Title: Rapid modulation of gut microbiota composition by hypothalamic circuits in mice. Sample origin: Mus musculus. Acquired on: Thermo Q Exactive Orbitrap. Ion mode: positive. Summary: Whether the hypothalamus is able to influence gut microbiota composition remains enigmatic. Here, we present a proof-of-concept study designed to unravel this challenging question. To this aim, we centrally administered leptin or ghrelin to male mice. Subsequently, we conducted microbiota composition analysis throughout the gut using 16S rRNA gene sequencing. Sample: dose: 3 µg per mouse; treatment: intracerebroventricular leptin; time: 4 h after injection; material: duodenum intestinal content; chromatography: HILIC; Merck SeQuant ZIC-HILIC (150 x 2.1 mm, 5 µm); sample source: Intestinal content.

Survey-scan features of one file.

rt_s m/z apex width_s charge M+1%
941 153.033 1.6e5 51 - -
941 152.036 1.5e5 61 - -
941 94.045 7.1e4 70 - -
941 152.039 5.7e4 48 - -
941 154.072 5.2e4 109 - -
941 118.091 5.2e4 80 - -
941 531.313 5.0e4 13 - -
941 123.941 4.6e4 45 - -
941 142.948 4.6e4 35 - -
941 100.050 4.6e4 758 - -
941 291.033 3.6e4 38 - -
944 584.340 2.1e5 16 - -
944 131.118 1.2e5 783 - -
944 121.084 1.1e5 70 - -
944 196.097 9.5e4 73 - -
944 381.213 9.2e4 19 - -
944 444.281 7.0e4 32 - -
944 136.043 5.7e4 134 - -
944 515.319 4.9e4 22 - -
944 148.080 4.8e4 86 - -
944 166.094 4.7e4 13 - -
944 77.036 4.4e4 61 - -
944 166.052 3.9e4 48 - -
944 190.107 3.7e4 57 - -
944 112.039 3.3e4 16 - -
948 255.145 1.3e6 16 1 11
948 114.034 1.6e5 121 - -
948 374.239 1.4e5 26 - -
948 440.225 9.4e4 16 - -
948 783.436 8.7e4 13 - -
948 653.349 8.0e4 13 - -
948 258.181 7.2e4 13 - -
948 230.186 5.6e4 150 - -
948 123.100 5.4e4 42 - -
948 152.058 4.7e4 61 - -
948 181.072 4.3e4 83 - -
948 210.112 3.9e4 48 - -
948 147.084 3.8e4 73 - -
948 192.108 3.3e4 64 - -
951 151.035 1.3e6 48 - -
